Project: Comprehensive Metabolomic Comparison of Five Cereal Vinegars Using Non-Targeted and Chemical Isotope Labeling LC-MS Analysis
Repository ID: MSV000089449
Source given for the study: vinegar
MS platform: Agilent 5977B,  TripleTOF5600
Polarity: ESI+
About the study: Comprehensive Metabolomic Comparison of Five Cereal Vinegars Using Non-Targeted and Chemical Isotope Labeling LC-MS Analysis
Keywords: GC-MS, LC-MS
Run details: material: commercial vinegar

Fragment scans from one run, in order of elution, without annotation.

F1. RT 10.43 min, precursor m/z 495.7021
495.7052 100
491.1346 5
487.1883 36
487.1606 6
473.1879 63
464.6698 10
464.2012 6
431.6728 22
423.1652 8
422.6603 11
413.6582 6
408.6761 11
385.1403 6
375.0892 5
360.1487 21
352.1201 9
321.0893 6
295.0717 9
217.1363 6
209.0906 11
181.1011 6
70.0680 8

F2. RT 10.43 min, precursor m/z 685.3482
667.3513 100
667.3190 100
650.3129 30
649.3363 44
649.2948 25
556.2707 96
554.2538 73
536.2560 81
459.2068 17
453.2174 21
445.2504 20
429.0994 24
396.1930 23
342.0237 29
337.1961 53
309.1223 17
285.1662 20
272.1662 22
268.1351 21
211.1123 17
183.1140 26
168.0749 18

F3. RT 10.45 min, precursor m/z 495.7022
495.6956 100
487.1897 52
487.1730 32
473.1921 78
473.1722 42
464.6773 19
431.6745 41
423.1734 16
423.1336 8
422.6765 24
408.6760 36
394.1181 12
360.1531 46
354.1460 15
278.0906 7
265.1549 13
264.0553 22
259.0728 6
247.0367 12
217.1309 20
84.0460 11
70.0665 15

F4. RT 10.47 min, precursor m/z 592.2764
592.2775 23
585.2733 58
584.2358 46
583.2930 35
574.2162 23
556.1797 45
549.2075 34
548.2537 56
338.1294 27
327.1638 100
245.1351 34
245.1181 98
244.1238 75
240.0966 34
181.0880 49
147.0886 29
147.0786 47
120.0813 79
116.0740 31
102.0572 29
84.0477 26
70.0679 72

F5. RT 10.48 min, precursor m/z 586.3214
586.3180 100
573.1990 3
473.2428 8
471.2578 5
425.2061 2
376.2068 2
376.1796 5
376.1436 2
374.1967 8
356.2000 3
342.1900 4
342.1665 3
316.2258 2
261.1204 10
233.1245 4
213.1232 42
211.1481 7
183.1481 6
136.0772 5
116.0720 4
86.0987 4
70.0667 9

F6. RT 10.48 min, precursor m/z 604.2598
604.2614 15
586.2303 12
542.2284 3
542.2021 3
392.1881 11
360.1536 2
302.2001 2
245.1122 100
227.0996 3
217.1358 4
199.1128 2
120.0781 7
70.0690 11

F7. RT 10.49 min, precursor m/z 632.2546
632.2488 16
614.2239 5
485.1872 4
404.1927 9
392.1803 7
392.1654 4
362.1606 6
360.1501 3
339.1892 2
293.1446 15
276.1374 3
245.1120 100
244.1271 2
227.0995 5
209.0927 2
199.0988 2
195.0733 3
180.0614 3
165.1003 2
120.0823 11
70.0673 11

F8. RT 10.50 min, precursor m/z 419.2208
378.1395 39
378.1153 14
369.2029 100
343.1459 14
268.0744 16
232.1403 64
209.0900 14
197.0628 14
185.1051 13
181.1021 35
175.1160 15
173.1303 23
158.0936 22
154.0173 22
149.0217 39
133.0578 23
130.0898 21
120.0790 34
110.0730 36
86.0984 29
72.0820 18
70.0654 21

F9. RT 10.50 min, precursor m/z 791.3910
791.3982 100
774.4037 5
773.3547 5
755.2952 5
676.2817 5
583.3053 10
548.2774 18
547.3052 12
547.2891 49
470.2215 52
460.2206 7
453.1853 10
452.2149 6
452.1836 9
452.1540 5
436.2504 18
419.2252 6
245.1031 10
244.1287 38
227.1043 11
226.1196 32
209.0907 7

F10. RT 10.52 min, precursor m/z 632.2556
632.2580 23
404.1994 4
393.1889 2
392.1811 11
392.1629 3
362.1676 5
340.1853 3
302.2126 2
293.1472 27
276.1351 3
245.1118 100
244.1276 2
241.0905 4
227.0966 3
199.1039 2
120.0794 9
70.0666 9

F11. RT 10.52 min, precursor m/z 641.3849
641.3755 6
362.1718 2
340.2028 3
340.1811 3
302.2069 100
284.2041 3
257.1838 4
189.1224 17
171.1119 19
143.1176 8
132.1013 11
116.0691 2
86.0984 13

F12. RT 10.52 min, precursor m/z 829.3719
829.3692 100
811.3688 21
811.3320 19
683.2925 5
682.3228 19
682.2945 21
621.3051 6
621.2774 8
585.2459 6
581.2750 10
581.2438 6
490.2141 5
474.2155 58
470.2330 5
457.2045 5
457.1840 7
456.2049 9
373.1905 9
327.1671 9
310.1348 5
226.1179 14
120.0838 6
